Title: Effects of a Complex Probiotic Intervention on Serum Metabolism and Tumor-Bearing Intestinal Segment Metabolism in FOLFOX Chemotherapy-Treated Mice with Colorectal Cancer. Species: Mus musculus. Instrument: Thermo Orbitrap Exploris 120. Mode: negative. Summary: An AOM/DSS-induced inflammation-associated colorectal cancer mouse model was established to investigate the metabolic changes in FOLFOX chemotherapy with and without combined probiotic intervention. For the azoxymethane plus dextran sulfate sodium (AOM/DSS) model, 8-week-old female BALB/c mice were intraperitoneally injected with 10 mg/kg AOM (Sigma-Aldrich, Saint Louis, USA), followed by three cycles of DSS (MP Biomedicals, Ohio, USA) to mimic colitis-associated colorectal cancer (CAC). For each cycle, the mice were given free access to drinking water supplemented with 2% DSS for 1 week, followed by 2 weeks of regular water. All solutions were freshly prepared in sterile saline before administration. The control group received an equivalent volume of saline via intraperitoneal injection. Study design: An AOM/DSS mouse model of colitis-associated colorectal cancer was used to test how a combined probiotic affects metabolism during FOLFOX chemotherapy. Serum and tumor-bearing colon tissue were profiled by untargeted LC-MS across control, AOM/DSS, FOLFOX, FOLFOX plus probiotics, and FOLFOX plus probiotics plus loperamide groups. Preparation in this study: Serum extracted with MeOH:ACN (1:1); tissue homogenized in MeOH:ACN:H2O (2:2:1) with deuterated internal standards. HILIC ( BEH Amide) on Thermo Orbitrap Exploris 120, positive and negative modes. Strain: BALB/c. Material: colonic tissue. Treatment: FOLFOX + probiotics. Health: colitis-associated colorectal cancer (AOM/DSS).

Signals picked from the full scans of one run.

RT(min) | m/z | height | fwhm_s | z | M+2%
0.62 | 221.029 | 1.3e5 | 5 | - | -
0.63 | 786.504 | 1.4e6 | 7 | 1 | -
0.63 | 794.572 | 1.3e6 | 7 | 1 | -
0.63 | 1074.733 | 1.1e6 | 4 | 1 | 54
0.63 | 800.579 | 5.3e5 | 5 | 1 | -
0.63 | 838.557 | 4.7e5 | 4 | 1 | -
0.63 | 87.838 | 4.7e5 | 5 | - | -
0.63 | 202.090 | 4.4e5 | 3 | - | -
0.63 | 285.061 | 4.4e5 | 5 | - | -
0.63 | 647.873 | 3.4e5 | 6 | - | -
0.63 | 87.614 | 2.6e5 | 3 | - | -
0.63 | 93.845 | 2.4e5 | 5 | - | -
0.63 | 251.128 | 2.0e5 | 3 | - | -
0.63 | 93.622 | 2.0e5 | 5 | - | -
0.63 | 173.035 | 1.9e5 | 5 | - | -
0.63 | 143.071 | 1.7e5 | 3 | - | -
0.63 | 255.159 | 1.5e5 | 5 | - | -
0.64 | 315.195 | 1.3e6 | 7 | 1 | -
0.64 | 339.057 | 9.0e5 | 3 | - | -
0.64 | 85.171 | 8.0e5 | 5 | - | -
0.64 | 84.723 | 5.7e5 | 5 | - | -
0.64 | 645.858 | 5.6e5 | 5 | 2 | -
0.64 | 981.580 | 4.9e5 | 8 | - | -
0.64 | 847.578 | 4.7e5 | 12 | - | -
0.64 | 85.283 | 3.4e5 | 5 | - | -
0.64 | 84.947 | 2.7e5 | 5 | - | -
0.64 | 696.494 | 2.0e5 | 4 | - | -
0.64 | 103.035 | 1.8e5 | 23 | - | -
0.65 | 698.510 | 1.5e6 | 6 | 1 | -
0.65 | 179.034 | 1.1e6 | 6 | - | -
0.65 | 802.595 | 1.0e6 | 7 | 1 | -
0.65 | 535.302 | 6.7e5 | 6 | 1 | -
0.65 | 300.038 | 5.7e5 | 9 | - | -
0.65 | 329.174 | 5.7e5 | 4 | - | -
0.65 | 897.528 | 5.1e5 | 6 | 1 | -
0.65 | 189.112 | 3.8e5 | 7 | - | -
0.65 | 1118.758 | 3.5e5 | 5 | 1 | 44
0.65 | 760.488 | 3.2e5 | 5 | 1 | -
0.65 | 454.225 | 3.0e5 | 4 | - | -
0.65 | 973.580 | 2.8e5 | 4 | - | -
0.65 | 980.561 | 2.7e5 | 6 | - | -
0.65 | 82.057 | 2.6e5 | 5 | - | -
0.65 | 84.835 | 2.4e5 | 5 | - | -
0.65 | 189.128 | 2.3e5 | 7 | - | -
0.65 | 96.009 | 2.3e5 | 29 | - | -
0.65 | 830.585 | 2.0e5 | 7 | - | -
0.65 | 1114.728 | 2.0e5 | 3 | - | -
0.65 | 271.205 | 1.7e5 | 4 | - | -
0.66 | 307.093 | 5.9e5 | 3 | - | -
0.66 | 90.955 | 5.5e5 | 7 | - | -
0.66 | 387.192 | 4.5e5 | 5 | - | -
0.66 | 329.232 | 4.5e5 | 7 | - | -
0.66 | 165.041 | 4.1e5 | 3 | - | -
0.66 | 101.060 | 3.6e5 | 7 | - | -
0.66 | 736.489 | 3.0e5 | 7 | - | -
0.66 | 648.376 | 2.5e5 | 7 | - | -
0.66 | 91.066 | 2.5e5 | 6 | - | -
0.66 | 529.254 | 2.2e5 | 5 | - | -
0.66 | 949.579 | 2.0e5 | 3 | - | -
0.66 | 672.495 | 1.9e5 | 6 | - | -
0.67 | 957.580 | 1.3e6 | 7 | 1 | -
0.67 | 804.610 | 1.3e6 | 7 | 1 | 11
0.67 | 953.548 | 9.9e5 | 8 | 1 | -
0.67 | 633.858 | 7.8e5 | 6 | 2 | -
0.67 | 90.731 | 5.9e5 | 7 | - | -
0.67 | 956.557 | 4.6e5 | 5 | - | -
0.67 | 946.561 | 4.1e5 | 9 | - | -
0.67 | 125.060 | 3.7e5 | 3 | - | -
0.67 | 891.569 | 3.5e5 | 6 | - | -
0.67 | 982.575 | 3.3e5 | 5 | - | -
0.67 | 90.842 | 2.7e5 | 6 | - | -
0.67 | 804.571 | 2.6e5 | 7 | - | -
0.67 | 505.255 | 2.4e5 | 8 | - | -
0.67 | 889.554 | 2.3e5 | 5 | - | -
0.67 | 832.602 | 1.8e5 | 6 | - | -
0.67 | 960.581 | 1.5e5 | 5 | - | -
0.68 | 109.040 | 1.1e6 | 12 | - | -
0.68 | 159.102 | 1.1e6 | 6 | - | -
0.68 | 383.242 | 1.0e6 | 5 | 1 | -
0.68 | 634.865 | 9.1e5 | 7 | 2 | -
0.68 | 929.550 | 8.2e5 | 9 | 1 | -
0.68 | 814.557 | 7.8e5 | 7 | 1 | -
0.68 | 525.232 | 6.2e5 | 9 | 1 | -
0.68 | 481.255 | 5.2e5 | 10 | - | -
0.68 | 702.536 | 3.5e5 | 7 | - | -
0.68 | 446.237 | 3.1e5 | 4 | - | -
0.68 | 119.036 | 2.9e5 | 3 | - | -
0.68 | 621.858 | 2.7e5 | 8 | 2 | -
0.68 | 236.020 | 1.6e5 | 21 | - | -
0.68 | 918.573 | 1.4e5 | 5 | - | -
0.70 | 131.071 | 1.5e6 | 7 | - | -
0.70 | 287.087 | 9.4e5 | 4 | - | -
0.70 | 268.030 | 8.5e5 | 22 | - | -
0.70 | 290.062 | 8.3e5 | 4 | - | -
0.70 | 157.086 | 5.6e5 | 8 | - | -
0.70 | 370.076 | 2.5e5 | 6 | - | -
0.70 | 620.851 | 2.2e5 | 6 | - | -
0.70 | 805.572 | 2.1e5 | 8 | - | -
0.70 | 802.555 | 1.6e5 | 3 | - | -
0.70 | 87.840 | 1.4e5 | 3 | - | -
0.70 | 269.247 | 1.3e5 | 8 | - | -
0.71 | 821.561 | 1.2e6 | 11 | 1 | 17
0.71 | 187.133 | 5.1e5 | 7 | - | -
0.71 | 793.534 | 4.7e5 | 10 | - | -
0.71 | 256.083 | 4.5e5 | 12 | - | -
0.71 | 959.566 | 3.5e5 | 9 | - | -
0.71 | 294.045 | 3.2e5 | 8 | - | -
0.71 | 133.050 | 2.5e5 | 6 | - | -
0.71 | 494.272 | 2.1e5 | 7 | - | -
0.71 | 411.273 | 2.1e5 | 3 | - | -
0.71 | 88.064 | 2.0e5 | 7 | - | -
0.71 | 807.586 | 1.8e5 | 5 | - | -
0.71 | 381.263 | 1.6e5 | 3 | - | -
0.71 | 116.035 | 1.6e5 | 23 | - | -
0.71 | 935.589 | 1.5e5 | 3 | - | -
0.72 | 225.112 | 1.2e6 | 5 | 1 | -
0.72 | 819.548 | 1.1e6 | 10 | 1 | -
0.72 | 151.061 | 1.1e6 | 5 | - | -
0.72 | 933.585 | 5.2e5 | 10 | - | -
0.72 | 262.069 | 3.7e5 | 16 | - | -
0.72 | 700.330 | 3.6e5 | 5 | - | -
0.72 | 315.082 | 3.1e5 | 3 | - | -
0.72 | 397.258 | 3.0e5 | 9 | - | -
0.72 | 531.297 | 2.6e5 | 7 | - | -
0.72 | 698.313 | 2.6e5 | 5 | - | -
0.72 | 439.232 | 2.4e5 | 3 | - | -
0.72 | 123.902 | 2.0e5 | 30 | - | -
0.72 | 932.545 | 1.8e5 | 3 | - | -
0.72 | 229.012 | 1.6e5 | 7 | - | -
0.72 | 312.071 | 1.4e5 | 3 | - | -
0.72 | 729.875 | 1.4e5 | 5 | - | -
0.72 | 241.216 | 1.4e5 | 5 | - | -
0.73 | 511.300 | 1.1e6 | 17 | 1 | -
0.73 | 716.520 | 9.2e5 | 9 | 1 | -
0.73 | 795.545 | 6.4e5 | 9 | 1 | -
0.73 | 931.570 | 5.6e5 | 9 | - | -
0.73 | 320.097 | 4.8e5 | 9 | - | -
0.73 | 367.098 | 4.6e5 | 3 | - | -
0.73 | 543.240 | 4.1e5 | 12 | 1 | -
0.73 | 948.584 | 4.0e5 | 13 | - | -
0.73 | 846.575 | 3.6e5 | 8 | - | -
0.73 | 293.050 | 3.2e5 | 7 | - | -
0.73 | 381.124 | 3.0e5 | 4 | - | -
0.73 | 354.081 | 2.7e5 | 9 | - | -
0.73 | 306.081 | 2.3e5 | 9 | - | -
0.73 | 338.053 | 2.2e5 | 11 | - | -
0.73 | 163.112 | 1.9e5 | 5 | - | -
0.73 | 688.489 | 1.7e5 | 8 | - | -
0.73 | 257.175 | 1.3e5 | 3 | - | -
0.73 | 990.588 | 1.3e5 | 10 | - | -
0.74 | 498.287 | 1.5e6 | 13 | 1 | -
0.74 | 88.012 | 1.4e6 | 9 | - | -
0.74 | 947.598 | 6.3e5 | 7 | - | -
0.74 | 162.040 | 6.3e5 | 11 | - | -
0.74 | 416.154 | 4.2e5 | 5 | - | -
0.74 | 934.565 | 3.5e5 | 9 | - | -
0.74 | 778.557 | 3.3e5 | 7 | - | -
0.74 | 260.040 | 3.2e5 | 5 | - | -
0.74 | 907.574 | 3.1e5 | 9 | - | -
0.74 | 89.013 | 2.8e5 | 9 | - | -
0.74 | 311.167 | 2.7e5 | 25 | - | -
0.74 | 484.217 | 2.4e5 | 9 | - | -
0.74 | 922.568 | 2.0e5 | 10 | - | -
0.74 | 154.014 | 2.0e5 | 15 | - | -
0.74 | 975.627 | 2.0e5 | 7 | - | -
0.74 | 472.289 | 1.7e5 | 7 | - | -
0.74 | 253.047 | 1.7e5 | 18 | - | -
0.74 | 190.046 | 1.7e5 | 9 | - | -
0.74 | 730.882 | 1.4e5 | 5 | - | -
0.74 | 683.302 | 1.3e5 | 3 | - | -
0.74 | 116.934 | 1.3e5 | 27 | - | -
0.75 | 433.217 | 1.1e6 | 4 | 1 | -
0.75 | 949.611 | 6.0e5 | 8 | 1 | -
0.75 | 416.191 | 4.9e5 | 3 | - | -
0.75 | 701.311 | 4.8e5 | 9 | 1 | -
0.75 | 434.201 | 3.7e5 | 3 | - | -
0.75 | 114.936 | 3.3e5 | 21 | - | -
0.75 | 921.581 | 2.7e5 | 7 | - | -
0.75 | 350.600 | 2.5e5 | 7 | - | -
0.75 | 322.113 | 2.5e5 | 7 | - | -
0.75 | 906.531 | 2.3e5 | 13 | - | -
0.75 | 280.066 | 2.3e5 | 9 | - | -
0.75 | 904.554 | 2.1e5 | 8 | - | -
0.75 | 279.079 | 1.9e5 | 7 | - | -
0.75 | 971.596 | 1.9e5 | 10 | 1 | -
0.75 | 295.029 | 1.5e5 | 7 | - | -
0.75 | 936.582 | 1.4e5 | 10 | - | -
0.75 | 74.024 | 1.4e5 | 23 | - | -
0.76 | 250.056 | 1.4e6 | 13 | 1 | -
0.76 | 118.014 | 1.3e6 | 19 | - | -
0.76 | 88.004 | 1.2e6 | 23 | - | -
0.76 | 205.028 | 1.1e6 | 24 | - | -
0.76 | 930.576 | 4.6e5 | 8 | - | -
0.76 | 905.550 | 3.5e5 | 8 | - | -
0.76 | 87.011 | 3.2e5 | 12 | - | -
0.76 | 97.040 | 2.5e5 | 29 | - | -
0.76 | 892.555 | 1.9e5 | 11 | - | -
0.76 | 380.045 | 1.9e5 | 13 | - | -
0.76 | 992.605 | 1.7e5 | 9 | - | -
0.76 | 518.274 | 1.7e5 | 9 | - | -
0.76 | 973.607 | 1.6e5 | 6 | - | -
0.76 | 399.128 | 1.6e5 | 4 | - | -
0.77 | 172.024 | 8.6e5 | 10 | - | -
0.77 | 764.546 | 6.6e5 | 5 | 1 | -
0.77 | 351.092 | 6.5e5 | 10 | 2 | -
0.77 | 932.591 | 5.8e5 | 7 | - | -
0.77 | 363.066 | 5.0e5 | 8 | - | -
0.77 | 699.296 | 4.9e5 | 9 | - | -
0.77 | 249.062 | 4.5e5 | 5 | - | -
0.77 | 112.003 | 4.3e5 | 27 | - | -
0.77 | 72.993 | 4.2e5 | 25 | - | -
0.77 | 87.005 | 2.6e5 | 8 | - | -
0.77 | 304.028 | 2.0e5 | 14 | - | -
0.77 | 91.055 | 1.9e5 | 9 | - | -
0.77 | 153.981 | 1.8e5 | 22 | - | -
0.77 | 170.996 | 1.7e5 | 3 | - | -
0.77 | 296.991 | 1.5e5 | 11 | - | -
0.77 | 290.051 | 1.4e5 | 18 | - | -
0.77 | 471.106 | 1.4e5 | 6 | - | -
0.77 | 289.066 | 1.3e5 | 6 | - | -
0.78 | 130.014 | 1.1e6 | 17 | - | -
0.78 | 83.013 | 9.3e5 | 20 | - | -
0.78 | 346.040 | 4.3e5 | 11 | - | -
0.78 | 923.597 | 4.1e5 | 8 | 1 | -
0.78 | 511.165 | 3.2e5 | 14 | - | -
0.78 | 148.033 | 2.8e5 | 18 | - | -
0.78 | 906.569 | 2.8e5 | 7 | - | -
0.78 | 210.016 | 2.7e5 | 38 | - | -
0.78 | 485.201 | 2.2e5 | 8 | - | -
0.78 | 287.003 | 1.8e5 | 15 | - | -
0.78 | 1014.592 | 1.7e5 | 8 | - | -
0.78 | 1011.576 | 1.7e5 | 9 | - | -
0.78 | 72.017 | 1.5e5 | 21 | - | -
0.78 | 939.543 | 1.4e5 | 5 | - | -
0.80 | 674.314 | 2.9e5 | 13 | - | -
0.80 | 94.029 | 2.4e5 | 21 | - | -
0.80 | 908.546 | 2.3e5 | 9 | - | -
0.80 | 303.071 | 2.1e5 | 14 | - | -
0.80 | 513.200 | 2.0e5 | 12 | - | -
0.80 | 310.595 | 1.8e5 | 16 | - | -
0.80 | 987.579 | 1.4e5 | 8 | - | -
0.80 | 337.055 | 1.4e5 | 7 | - | -
0.80 | 271.040 | 1.3e5 | 15 | - | -
0.81 | 145.014 | 1.2e6 | 21 | - | -
0.81 | 275.040 | 2.6e5 | 11 | - | -
0.81 | 169.011 | 2.5e5 | 11 | - | -
0.81 | 314.017 | 2.0e5 | 13 | - | -
0.81 | 253.016 | 1.3e5 | 8 | - | -
0.82 | 130.022 | 8.0e5 | 19 | - | -
0.82 | 97.004 | 6.4e5 | 27 | - | -
0.82 | 355.065 | 3.2e5 | 16 | - | -
0.82 | 316.005 | 1.6e5 | 11 | - | -
0.82 | 668.302 | 1.5e5 | 9 | - | -
0.82 | 120.020 | 1.4e5 | 28 | - | -
0.82 | 124.987 | 1.4e5 | 4 | - | -
0.82 | 179.055 | 1.4e5 | 21 | - | -
0.82 | 447.105 | 1.3e5 | 4 | - | -
0.83 | 415.178 | 1.3e6 | 3 | - | -
0.83 | 413.162 | 1.1e6 | 3 | - | -
0.83 | 432.222 | 3.5e5 | 15 | - | -
0.83 | 280.029 | 2.7e5 | 14 | - | -
0.83 | 113.991 | 2.6e5 | 17 | - | -
0.83 | 297.073 | 2.2e5 | 15 | - | -
0.83 | 190.007 | 2.0e5 | 18 | - | -
0.83 | 1013.590 | 1.8e5 | 9 | - | -
0.83 | 281.050 | 1.4e5 | 17 | - | -
0.84 | 237.007 | 1.2e6 | 20 | - | -
0.84 | 227.091 | 5.9e5 | 2 | - | -
0.84 | 485.219 | 5.6e5 | 3 | - | -
0.84 | 143.071 | 3.8e5 | 3 | - | -
0.84 | 321.081 | 3.3e5 | 18 | - | -
0.84 | 605.188 | 3.2e5 | 3 | - | -
0.84 | 339.038 | 2.4e5 | 14 | - | -
0.84 | 210.043 | 1.8e5 | 8 | - | -
0.84 | 330.012 | 1.5e5 | 6 | - | -
0.84 | 671.302 | 1.4e5 | 4 | - | -
0.84 | 677.303 | 1.4e5 | 4 | - | -
0.85 | 381.030 | 1.1e6 | 13 | 1 | -
0.85 | 954.592 | 2.9e5 | 5 | 1 | -
0.85 | 251.040 | 2.7e5 | 16 | - | -
0.85 | 312.002 | 2.3e5 | 11 | - | -
0.85 | 166.014 | 1.8e5 | 26 | - | -
0.85 | 272.933 | 1.5e5 | 11 | - | -
0.85 | 703.327 | 1.5e5 | 11 | - | -
0.85 | 201.112 | 1.4e5 | 3 | - | -
0.86 | 198.028 | 1.4e6 | 5 | - | -
0.86 | 315.001 | 1.0e6 | 15 | - | -
0.86 | 393.028 | 7.9e5 | 5 | 1 | -
0.86 | 183.015 | 5.6e5 | 18 | - | -
0.86 | 331.053 | 5.6e5 | 10 | - | -
0.86 | 121.999 | 4.9e5 | 5 | - | -
0.86 | 409.002 | 4.1e5 | 5 | - | -
0.86 | 956.607 | 3.6e5 | 6 | - | -
0.86 | 426.029 | 3.2e5 | 5 | - | -
0.86 | 191.013 | 2.9e5 | 24 | - | -
0.86 | 277.038 | 2.8e5 | 13 | - | -
0.86 | 337.039 | 2.7e5 | 5 | - | -
0.86 | 307.029 | 2.3e5 | 6 | - | -
0.86 | 333.007 | 2.1e5 | 5 | - | -
0.86 | 289.030 | 2.0e5 | 17 | - | -
0.86 | 561.252 | 1.8e5 | 13 | - | -
0.86 | 272.052 | 1.7e5 | 13 | - | -
0.86 | 978.589 | 1.6e5 | 3 | - | -
0.86 | 288.928 | 1.6e5 | 16 | - | -
0.86 | 127.014 | 1.5e5 | 3 | - | -
0.87 | 282.008 | 1.2e6 | 5 | - | -
0.87 | 173.118 | 1.2e6 | 5 | - | -
0.87 | 433.025 | 1.1e6 | 4 | - | -
0.87 | 290.944 | 6.6e5 | 13 | - | -
0.87 | 297.982 | 5.9e5 | 5 | - | -
0.87 | 410.055 | 3.5e5 | 6 | - | -
0.87 | 305.012 | 3.1e5 | 9 | - | -
0.87 | 167.021 | 2.2e5 | 3 | - | -
0.87 | 139.002 | 2.2e5 | 4 | - | -
0.87 | 518.002 | 2.0e5 | 3 | - | -
0.87 | 270.945 | 1.7e5 | 15 | - | -
0.87 | 276.054 | 1.6e5 | 13 | - | -
0.87 | 502.028 | 1.4e5 | 3 | - | -
0.87 | 409.023 | 1.4e5 | 3 | - | -
0.88 | 381.263 | 2.9e5 | 4 | - | -
0.88 | 292.030 | 2.2e5 | 16 | - | -
0.88 | 272.943 | 1.9e5 | 14 | - | -
0.88 | 138.970 | 1.9e5 | 25 | - | -
0.88 | 253.991 | 1.7e5 | 10 | - | -
0.88 | 149.027 | 1.6e5 | 7 | - | -
0.88 | 177.990 | 1.5e5 | 24 | - | -
0.88 | 179.038 | 1.3e5 | 15 | - | -
0.90 | 258.024 | 1.4e6 | 13 | 1 | -
0.90 | 675.297 | 1.2e6 | 14 | 1 | -
0.90 | 324.073 | 7.8e5 | 9 | 1 | -
0.90 | 497.287 | 3.6e5 | 20 | - | -
0.90 | 320.072 | 3.5e5 | 5 | - | -
0.90 | 447.204 | 2.6e5 | 12 | - | -
0.90 | 114.936 | 1.8e5 | 13 | - | -
0.90 | 379.014 | 1.7e5 | 16 | - | -
0.90 | 307.066 | 1.6e5 | 15 | - | -
0.90 | 272.025 | 1.3e5 | 12 | - | -
0.91 | 376.305 | 1.2e6 | 3 | 1 | -
0.91 | 257.077 | 8.9e5 | 5 | - | -
0.91 | 238.009 | 3.7e5 | 22 | - | -
0.91 | 204.066 | 2.8e5 | 7 | - | -
0.91 | 117.928 | 2.5e5 | 23 | - | -
0.91 | 309.081 | 2.3e5 | 9 | - | -
0.91 | 391.284 | 2.2e5 | 3 | - | -
0.91 | 545.257 | 1.5e5 | 5 | - | -
0.91 | 431.092 | 1.4e5 | 5 | - | -
0.91 | 195.066 | 1.4e5 | 3 | - | -
0.92 | 271.075 | 4.0e5 | 4 | - | -
0.92 | 323.087 | 3.1e5 | 7 | - | -
0.92 | 673.281 | 2.4e5 | 13 | - | -
0.93 | 117.055 | 1.4e6 | 9 | - | -
0.93 | 275.051 | 1.2e6 | 15 | - | -
0.93 | 575.267 | 1.2e6 | 5 | 1 | -
0.93 | 574.285 | 1.0e6 | 5 | - | -
0.93 | 557.258 | 8.8e5 | 5 | 1 | -
0.93 | 175.024 | 7.3e5 | 17 | - | -
0.93 | 446.238 | 6.4e5 | 5 | 1 | -
0.93 | 353.232 | 5.9e5 | 6 | 1 | -
0.93 | 375.180 | 2.9e5 | 9 | - | -
0.93 | 281.088 | 2.7e5 | 7 | - | -
0.93 | 468.220 | 2.0e5 | 6 | - | -
0.93 | 481.219 | 1.8e5 | 7 | - | -
0.93 | 156.066 | 1.7e5 | 17 | - | -
0.93 | 484.193 | 1.6e5 | 5 | - | -
0.93 | 565.274 | 1.6e5 | 7 | - | -
0.93 | 584.222 | 1.3e5 | 7 | - | -
0.94 | 369.006 | 4.6e5 | 15 | - | -
0.94 | 386.032 | 3.1e5 | 15 | - | -
0.94 | 465.245 | 2.9e5 | 7 | 1 | -
0.94 | 579.240 | 2.5e5 | 6 | - | -
0.94 | 72.009 | 2.2e5 | 27 | - | -
0.94 | 339.057 | 2.1e5 | 5 | - | -
0.94 | 402.006 | 2.0e5 | 15 | - | -
0.94 | 595.211 | 1.9e5 | 5 | - | -
0.94 | 351.055 | 1.8e5 | 10 | - | -
0.94 | 308.098 | 1.8e5 | 9 | - | -
0.94 | 385.001 | 1.3e5 | 7 | - | -
0.95 | 255.011 | 4.0e5 | 9 | - | -
0.95 | 183.986 | 2.1e5 | 10 | - | -
0.95 | 308.985 | 1.7e5 | 13 | - | -
0.95 | 414.165 | 1.7e5 | 9 | - | -
0.95 | 103.035 | 1.3e5 | 11 | - | -
0.95 | 479.230 | 1.3e5 | 6 | - | -
0.96 | 288.011 | 2.2e5 | 17 | - | -
0.96 | 368.082 | 1.6e5 | 11 | - | -
0.96 | 568.248 | 1.6e5 | 10 | - | -
0.96 | 172.957 | 1.3e5 | 9 | - | -
0.97 | 272.038 | 4.7e5 | 17 | - | -
0.97 | 181.011 | 4.1e5 | 15 | - | -
0.97 | 329.232 | 2.6e5 | 15 | - | -
0.97 | 270.985 | 2.0e5 | 12 | - | -
0.97 | 199.959 | 1.7e5 | 13 | - | -
0.97 | 349.057 | 1.7e5 | 7 | - | -
0.97 | 119.034 | 1.4e5 | 11 | - | -
0.97 | 312.020 | 1.4e5 | 11 | - | -
0.99 | 131.034 | 1.4e6 | 8 | 1 | -
0.99 | 217.002 | 1.0e6 | 15 | - | -
0.99 | 84.009 | 5.2e5 | 16 | - | -
0.99 | 323.061 | 4.9e5 | 7 | - | -
0.99 | 340.087 | 4.4e5 | 9 | - | -
